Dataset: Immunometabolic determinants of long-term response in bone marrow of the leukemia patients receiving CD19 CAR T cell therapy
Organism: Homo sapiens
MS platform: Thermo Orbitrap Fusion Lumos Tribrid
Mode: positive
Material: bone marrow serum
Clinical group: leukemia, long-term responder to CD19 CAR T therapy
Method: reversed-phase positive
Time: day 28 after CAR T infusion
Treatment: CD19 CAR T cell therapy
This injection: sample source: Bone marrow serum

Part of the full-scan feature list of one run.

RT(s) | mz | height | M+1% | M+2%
478 | 1082.6876 | 2.8e6 | 192 | -
478 | 1219.6346 | 2.4e6 | - | -
478 | 1083.5629 | 2.2e6 | - | -
478 | 1067.4302 | 1.9e6 | - | -
478 | 1237.2125 | 1.4e6 | - | -
478 | 113.9636 | 1.4e6 | - | -
478 | 962.6116 | 1.3e6 | - | -
478 | 1097.5585 | 9.7e5 | - | -
478 | 1066.8049 | 5.0e6 | 64 | -
478 | 1219.3484 | 4.1e6 | - | -
478 | 1066.6790 | 3.3e6 | 151 | -
478 | 1253.9200 | 3.3e6 | - | -
478 | 1083.3135 | 3.2e6 | - | -
478 | 1219.0620 | 3.1e6 | - | -
478 | 1219.2037 | 2.9e6 | - | -
478 | 962.7229 | 2.7e6 | - | -
478 | 1253.7757 | 2.2e6 | - | -
478 | 962.8336 | 2.2e6 | - | -
478 | 1253.6352 | 1.9e6 | - | -
478 | 1253.4904 | 1.6e6 | - | -
478 | 948.4946 | 1.4e6 | - | -
478 | 963.0569 | 1.2e6 | - | -
478 | 1054.4236 | 9.3e5 | - | -
478 | 158.0028 | 8.7e5 | - | -
479 | 1235.6278 | 1.7e6 | - | -
479 | 1235.7708 | 1.5e6 | - | -
479 | 1218.9199 | 1.2e6 | - | -
479 | 948.7175 | 1.2e6 | - | -
479 | 1067.5558 | 1.1e6 | - | -
479 | 145.0352 | 8.4e5 | - | -
479 | 516.3742 | 2.0e6 | - | -
479 | 186.9563 | 1.5e6 | - | -
479 | 1235.4856 | 1.4e6 | - | -
479 | 125.9862 | 9.8e5 | - | -
480 | 560.4005 | 2.8e6 | 30 | -
480 | 195.1227 | 1.2e6 | - | -
480 | 169.9773 | 9.4e5 | - | -
480 | 421.1496 | 4.1e6 | - | -
480 | 604.4271 | 2.6e6 | - | -
480 | 479.1525 | 2.5e6 | - | -
480 | 139.9821 | 1.3e6 | - | -
481 | 139.9879 | 1.1e6 | - | -
482 | 257.1932 | 1.6e6 | - | -
482 | 648.4533 | 2.5e6 | - | -
482 | 692.4794 | 2.2e6 | - | -
483 | 1243.7119 | 3.3e6 | - | -
483 | 1086.9348 | 5.3e6 | 190 | -
483 | 1086.8700 | 4.5e6 | - | -
483 | 966.5550 | 4.1e6 | - | -
483 | 1162.3340 | 3.0e6 | - | -
483 | 915.5760 | 2.7e6 | - | -
484 | 1232.8458 | 5.5e6 | - | -
484 | 959.6652 | 5.4e6 | - | -
484 | 1079.6861 | 5.4e6 | - | -
484 | 1327.7575 | 5.4e6 | - | -
484 | 1242.7849 | 5.3e6 | - | -
484 | 1224.3459 | 5.3e6 | - | -
484 | 1337.6849 | 5.2e6 | - | -
484 | 959.6082 | 5.2e6 | - | -
484 | 909.0497 | 4.6e6 | - | -
484 | 1232.9196 | 4.5e6 | 176 | -
484 | 1153.7952 | 4.5e6 | - | -
484 | 1010.0505 | 4.3e6 | - | -
484 | 1150.6570 | 4.2e6 | - | -
484 | 1242.0688 | 4.0e6 | - | -
484 | 1241.9941 | 3.6e6 | - | -
484 | 1234.5619 | 3.4e6 | - | -
484 | 1147.8579 | 2.8e6 | - | -
484 | 1151.5941 | 2.3e6 | - | -
484 | 1223.7720 | 2.2e6 | 189 | -
484 | 1142.6566 | 5.4e6 | - | -
484 | 1070.9881 | 5.4e6 | - | -
484 | 1087.4982 | 5.2e6 | - | -
484 | 1242.8560 | 4.8e6 | - | -
484 | 1337.7635 | 4.8e6 | - | -
484 | 1072.7408 | 4.7e6 | 49 | -
484 | 1337.9962 | 4.4e6 | - | -
484 | 1150.7252 | 3.8e6 | - | -
484 | 1144.3913 | 3.8e6 | - | -
484 | 952.2153 | 3.6e6 | - | -
484 | 1449.4121 | 3.1e6 | - | -
484 | 1072.6784 | 3.1e6 | - | -
484 | 1162.3946 | 3.0e6 | - | -
484 | 1233.7088 | 2.7e6 | - | -
485 | 1328.2217 | 5.6e6 | - | -
485 | 1009.8132 | 5.3e6 | - | -
485 | 1142.3866 | 5.2e6 | 139 | -
485 | 1142.8594 | 5.1e6 | - | -
485 | 1223.9871 | 4.9e6 | - | -
485 | 1072.9909 | 4.7e6 | - | -
485 | 1144.2565 | 4.6e6 | - | -
485 | 1224.1304 | 4.4e6 | - | -
485 | 1064.9246 | 4.3e6 | - | -
485 | 1338.1521 | 4.1e6 | - | -
485 | 1318.0622 | 4.0e6 | - | -
485 | 1022.9960 | 3.9e6 | - | -
485 | 1317.9847 | 3.9e6 | - | -
485 | 1242.7124 | 3.8e6 | - | -
485 | 1025.7065 | 3.8e6 | - | -
485 | 1142.7919 | 3.8e6 | - | -
485 | 1427.9008 | 3.7e6 | - | -
485 | 1144.5234 | 3.4e6 | - | -
485 | 1153.6606 | 3.3e6 | - | -
485 | 1147.1270 | 3.2e6 | - | -
485 | 1023.6463 | 3.0e6 | - | -
485 | 1159.2637 | 2.8e6 | - | -
485 | 1430.0720 | 2.5e6 | - | -
485 | 1162.6614 | 1.9e6 | - | -
486 | 1224.2027 | 5.4e6 | - | -
486 | 966.6666 | 5.2e6 | - | -
486 | 1023.5864 | 4.3e6 | - | -
486 | 1016.0556 | 3.7e6 | - | -
486 | 1065.0514 | 3.6e6 | - | -
486 | 1073.6154 | 3.5e6 | - | -
486 | 952.2699 | 3.3e6 | - | -
486 | 1449.1600 | 3.2e6 | 161 | -
486 | 1135.7889 | 2.9e6 | - | -
486 | 1135.8518 | 2.9e6 | - | -
486 | 908.8900 | 2.8e6 | - | -
486 | 1009.6972 | 2.7e6 | - | -
486 | 1076.5517 | 2.3e6 | - | -
486 | 1223.8453 | 5.1e6 | - | -
486 | 959.7716 | 3.8e6 | - | -
487 | 1072.9293 | 3.7e6 | - | -
487 | 1073.6812 | 1.3e6 | - | -
487 | 195.1379 | 1.3e6 | - | -
489 | 1318.2165 | 1.8e6 | - | -
489 | 1144.5884 | 1.2e6 | - | -
489 | 139.0753 | 3.7e6 | - | -
489 | 1153.5922 | 1.4e6 | - | -
491 | 162.9982 | 1.2e6 | - | -
491 | 334.1861 | 1.1e6 | - | -
492 | 1079.4326 | 1.6e6 | - | -
492 | 1449.0751 | 1.4e6 | - | -
492 | 1242.1378 | 7.8e5 | 155 | -
492 | 244.1908 | 3.8e6 | - | -
493 | 1088.2512 | 8.6e5 | - | -
493 | 1224.3460 | 8.5e5 | - | -
494 | 1438.8212 | 8.0e5 | - | -
495 | 1142.5879 | 1.4e6 | - | -
495 | 1224.1308 | 1.0e6 | - | -
495 | 315.1341 | 4.5e6 | 19 | -
495 | 1142.3239 | 1.1e6 | - | -
495 | 530.3899 | 8.8e5 | - | -
496 | 430.2953 | 2.4e6 | - | -
496 | 574.4161 | 1.4e6 | - | -
496 | 1318.2945 | 8.7e5 | - | -
496 | 966.7774 | 7.7e5 | - | -
496 | 643.3800 | 1.7e6 | - | -
496 | 626.3539 | 1.4e6 | - | -
496 | 214.2529 | 1.3e6 | - | -
496 | 1023.1153 | 8.9e5 | - | -
496 | 966.5541 | 8.0e5 | - | -
496 | 145.0353 | 7.8e5 | - | -
497 | 706.4947 | 2.4e6 | 45 | -
497 | 662.4687 | 2.3e6 | 36 | -
497 | 618.4424 | 2.0e6 | 34 | -
497 | 428.3035 | 1.3e6 | - | -
498 | 750.5207 | 2.2e6 | 46 | -
498 | 794.5472 | 1.9e6 | 47 | -
498 | 214.1801 | 1.8e6 | - | -
498 | 838.5728 | 9.9e5 | - | -
498 | 466.3160 | 2.8e6 | 28 | -
498 | 286.9584 | 1.6e6 | - | -
498 | 472.3295 | 1.4e6 | - | -
498 | 284.9612 | 1.4e6 | - | -
498 | 1233.7056 | 1.0e6 | - | -
499 | 412.2849 | 3.5e6 | - | -
499 | 339.2683 | 2.2e6 | - | -
499 | 472.3032 | 1.8e6 | - | -
499 | 516.3561 | 1.4e6 | 51 | -
499 | 538.3692 | 1.3e6 | 64 | -
500 | 494.3430 | 1.3e6 | 50 | -
500 | 230.2481 | 3.0e6 | - | -
500 | 582.3955 | 1.1e6 | - | -
500 | 560.3821 | 8.3e5 | 65 | -
501 | 1159.7277 | 9.0e5 | - | -
501 | 128.9507 | 1.1e6 | - | -
501 | 1079.2428 | 1.0e6 | - | -
501 | 125.9862 | 9.9e5 | - | -
503 | 456.3319 | 3.5e6 | - | -
503 | 290.2692 | 3.0e6 | - | -
503 | 302.1965 | 7.9e5 | - | -
504 | 616.1764 | 5.5e6 | 37 | -
505 | 315.1341 | 4.5e6 | 17 | -
505 | 1233.6384 | 7.8e5 | - | -
505 | 428.3218 | 1.7e6 | - | -
505 | 113.9636 | 1.4e6 | - | -
505 | 384.2956 | 1.3e6 | - | -
505 | 472.3479 | 1.3e6 | 23 | -
505 | 261.1097 | 1.0e6 | - | -
506 | 516.3165 | 1.0e6 | - | -
506 | 516.3741 | 9.1e5 | - | -
507 | 239.1827 | 1.0e6 | - | -
509 | 523.8654 | 1.0e6 | - | -
509 | 501.3508 | 2.2e6 | 48 | -
509 | 567.3899 | 1.8e6 | 45 | -
509 | 545.3770 | 1.7e6 | 61 | -
509 | 496.2945 | 1.4e6 | - | -
509 | 611.4159 | 1.3e6 | 61 | -
509 | 633.4289 | 1.1e6 | 42 | -
510 | 764.5357 | 2.1e6 | 36 | -
510 | 479.3376 | 1.8e6 | 49 | -
510 | 808.5623 | 1.6e6 | 41 | -
511 | 457.3245 | 1.6e6 | 64 | -
511 | 605.2371 | 1.4e6 | - | -
511 | 852.5879 | 9.8e5 | 45 | -
511 | 523.3589 | 5.6e6 | - | -
511 | 676.4839 | 1.5e6 | 35 | -
511 | 435.3115 | 1.2e6 | 61 | -
511 | 589.4031 | 1.2e6 | 65 | -
511 | 295.1702 | 1.1e6 | - | -
512 | 720.5102 | 1.6e6 | 43 | -
512 | 632.4578 | 1.0e6 | - | -
512 | 486.3272 | 8.3e5 | - | -
513 | 458.3477 | 4.3e6 | - | -
513 | 395.2944 | 1.9e6 | - | -
514 | 484.3632 | 1.3e6 | - | -
514 | 413.3044 | 9.2e5 | - | -
515 | 421.1495 | 1.9e6 | 23 | -
516 | 256.1807 | 9.5e5 | - | -
516 | 278.1386 | 9.3e5 | - | -
516 | 497.3431 | 4.9e6 | - | -
516 | 453.1754 | 4.6e6 | 23 | -
516 | 472.1247 | 3.2e6 | - | -
516 | 488.2125 | 1.9e6 | 25 | -
516 | 493.1680 | 1.4e6 | - | -
516 | 435.1648 | 1.1e6 | - | -
517 | 257.1931 | 3.2e6 | - | -
517 | 126.1364 | 9.6e5 | - | -
518 | 378.0845 | 3.5e6 | - | -
518 | 617.1888 | 3.3e6 | - | -
518 | 303.1205 | 3.2e6 | - | -
518 | 380.0552 | 1.9e6 | - | -
518 | 235.1331 | 1.9e6 | - | -
518 | 518.3217 | 1.8e6 | 21 | -
518 | 379.0829 | 1.8e6 | - | -
518 | 325.1024 | 1.4e6 | - | -
518 | 544.3372 | 1.4e6 | - | -
518 | 376.0842 | 1.4e6 | - | -
518 | 618.4233 | 1.3e6 | 70 | -
518 | 380.0803 | 1.2e6 | - | -
518 | 201.0729 | 1.1e6 | - | -
518 | 360.1117 | 1.0e6 | - | -
518 | 684.4630 | 8.5e5 | 96 | -
518 | 662.4495 | 7.9e5 | 96 | -
519 | 640.4370 | 1.1e6 | 93 | -
519 | 211.1692 | 1.1e6 | - | -
519 | 451.2302 | 1.1e6 | - | -
519 | 512.3344 | 5.2e6 | 26 | -
519 | 250.1778 | 3.3e6 | 14 | -
519 | 444.3319 | 2.4e6 | - | -
519 | 193.1587 | 8.7e5 | - | -
520 | 563.1294 | 3.6e6 | 33 | -
520 | 596.4110 | 1.9e6 | 65 | -
520 | 574.3973 | 1.5e6 | 75 | -
520 | 633.2554 | 5.6e6 | 34 | -
520 | 357.2788 | 2.7e6 | - | -
520 | 530.3711 | 2.0e6 | 58 | -
520 | 486.3452 | 2.0e6 | 50 | -
520 | 279.0933 | 1.6e6 | - | -
520 | 586.3586 | 1.2e6 | - | -
520 | 499.8454 | 8.3e5 | - | -
520 | 269.2111 | 8.0e5 | - | -
521 | 508.3585 | 2.1e6 | 54 | -
521 | 552.3847 | 1.9e6 | 71 | -
521 | 530.3900 | 1.7e6 | 34 | -
521 | 574.4163 | 1.5e6 | - | -
521 | 498.3456 | 9.3e5 | - | -
521 | 464.3322 | 1.5e6 | 44 | -
522 | 178.2906 | 7.9e5 | - | -
523 | 415.3208 | 4.9e6 | 28 | -
523 | 644.4003 | 4.3e6 | 37 | 9
523 | 649.3553 | 9.6e5 | - | -
523 | 778.5515 | 1.2e6 | 45 | -
523 | 822.5780 | 1.2e6 | 37 | -
523 | 442.3193 | 9.0e5 | 53 | -
524 | 442.3375 | 3.1e6 | 23 | -
524 | 223.0638 | 2.7e6 | - | -
524 | 398.3113 | 2.3e6 | 25 | -
524 | 486.3637 | 2.2e6 | 27 | -
524 | 591.3174 | 1.1e6 | - | -
524 | 662.4686 | 8.1e5 | - | -
524 | 195.1227 | 1.6e6 | - | -
524 | 618.4427 | 9.3e5 | - | -
525 | 255.1591 | 1.8e6 | - | -
525 | 734.5260 | 8.1e5 | - | -
526 | 713.4838 | 9.5e5 | 79 | -
527 | 691.4705 | 1.3e6 | 73 | -
527 | 454.1144 | 9.1e5 | - | -
527 | 625.4316 | 2.0e6 | 65 | -
528 | 647.4448 | 1.6e6 | 67 | -
528 | 669.4580 | 1.5e6 | 72 | -
529 | 603.4189 | 2.1e6 | 67 | -
530 | 581.4057 | 1.9e6 | 68 | -
530 | 357.2788 | 1.1e6 | - | -
530 | 383.3308 | 8.9e5 | - | -
530 | 472.3032 | 3.5e6 | 30 | -
530 | 339.2683 | 1.7e6 | - | -
530 | 444.2229 | 1.4e6 | - | -
530 | 467.3477 | 1.4e6 | - | -
530 | 506.2411 | 1.4e6 | - | -
530 | 507.2404 | 1.0e6 | - | -
530 | 397.3101 | 8.8e5 | - | -
531 | 445.1776 | 2.8e6 | 27 | -
531 | 480.2129 | 2.7e6 | - | -
531 | 323.1486 | 2.7e6 | - | -
531 | 559.3925 | 2.1e6 | 62 | -
531 | 172.1697 | 2.1e6 | - | -
531 | 467.1594 | 1.4e6 | - | -
532 | 537.3795 | 1.9e6 | 57 | -
532 | 515.3664 | 1.7e6 | 63 | -
532 | 764.5342 | 9.9e5 | 47 | -
532 | 493.3535 | 1.6e6 | 50 | -
532 | 720.5101 | 1.4e6 | 41 | -
532 | 471.3402 | 1.2e6 | - | -
533 | 409.1856 | 2.2e6 | 19 | -
533 | 540.3716 | 1.0e6 | - | -
534 | 676.4845 | 1.8e6 | 47 | -
534 | 124.0868 | 8.0e5 | - | -
535 | 632.4583 | 2.8e6 | 36 | -
535 | 226.1229 | 1.9e6 | 21 | -
536 | 588.4320 | 3.7e6 | 35 | -
536 | 654.4531 | 2.2e6 | - | -
536 | 149.0233 | 1.8e6 | - | -
536 | 676.9677 | 1.2e6 | - | -
536 | 720.9940 | 1.1e6 | - | -
536 | 449.3273 | 9.9e5 | - | -
536 | 177.0547 | 9.5e5 | - | -
536 | 698.4791 | 1.4e6 | 98 | -
538 | 163.0389 | 1.3e6 | - | -
538 | 544.4057 | 4.3e6 | 31 | 8
538 | 209.1536 | 4.0e6 | 15 | -
538 | 654.9547 | 1.5e6 | - | -
538 | 632.9415 | 1.4e6 | - | -
538 | 597.2709 | 1.1e6 | - | -
538 | 676.4630 | 9.7e5 | - | -
538 | 646.4382 | 7.8e5 | - | -
539 | 500.3794 | 4.4e6 | 32 | -
539 | 610.4265 | 1.7e6 | 70 | -
539 | 632.4370 | 9.9e5 | - | -
539 | 644.4003 | 1.9e6 | 37 | -
539 | 397.3100 | 1.5e6 | 34 | -
539 | 415.3208 | 1.2e6 | - | -
540 | 179.1067 | 9.2e5 | - | -
540 | 124.0869 | 8.9e5 | - | -
540 | 456.3531 | 4.0e6 | 34 | -
540 | 566.4003 | 1.7e6 | 53 | -
540 | 588.4127 | 1.1e6 | 108 | -
541 | 272.2584 | 5.4e6 | 20 | -
542 | 209.1172 | 2.0e6 | - | -
542 | 251.1277 | 1.6e6 | - | -
542 | 486.3451 | 1.2e6 | 56 | -
542 | 558.3854 | 7.8e5 | - | -
542 | 412.3270 | 3.0e6 | 26 | -
542 | 464.3323 | 1.6e6 | - | -
542 | 237.1851 | 1.2e6 | - | -
542 | 526.2645 | 1.2e6 | - | -
542 | 255.1955 | 9.7e5 | - | -
542 | 544.3867 | 9.3e5 | 81 | -
543 | 271.2421 | 3.0e6 | 21 | -
543 | 311.1855 | 2.8e6 | - | -
543 | 460.2037 | 2.7e6 | 33 | -
543 | 463.2326 | 1.8e6 | - | -
543 | 505.2773 | 1.5e6 | - | -
543 | 465.2844 | 1.4e6 | - | -
543 | 417.2825 | 9.2e5 | - | -
543 | 100.5099 | 3.7e6 | - | -
543 | 727.4995 | 1.2e6 | 97 | -
543 | 508.3595 | 1.1e6 | 29 | -
543 | 472.3419 | 9.0e5 | - | -
543 | 251.0002 | 8.7e5 | - | -
543 | 252.9973 | 8.4e5 | - | -
544 | 171.1380 | 2.1e6 | - | -
544 | 338.2539 | 1.3e6 | - | -
544 | 749.5120 | 9.2e5 | 91 | -
544 | 516.3166 | 3.6e6 | 36 | -
544 | 305.2478 | 2.4e6 | 25 | -
544 | 343.2092 | 1.8e6 | - | -
544 | 521.2721 | 1.8e6 | - | -
544 | 822.5777 | 1.6e6 | - | -
544 | 321.2273 | 1.2e6 | - | -
544 | 669.4573 | 7.8e5 | 52 | -
544 | 522.3732 | 7.7e5 | - | -
545 | 172.1696 | 2.1e6 | - | -
545 | 382.2799 | 2.0e6 | - | -
545 | 362.2173 | 2.0e6 | 19 | -
545 | 442.3191 | 1.4e6 | 51 | -
545 | 387.2354 | 9.4e5 | - | -
546 | 734.5257 | 4.3e6 | 46 | -
546 | 778.5515 | 3.2e6 | 46 | 17
546 | 683.4733 | 1.9e6 | 68 | -
546 | 705.4864 | 1.7e6 | 72 | -
546 | 661.4604 | 1.7e6 | 57 | -
546 | 480.2126 | 1.6e6 | - | -
546 | 420.3064 | 1.4e6 | 46 | -
546 | 378.2403 | 1.1e6 | - | -
546 | 480.3448 | 9.5e5 | - | -
546 | 598.4105 | 8.1e5 | 76 | -
546 | 454.1145 | 2.0e6 | - | -
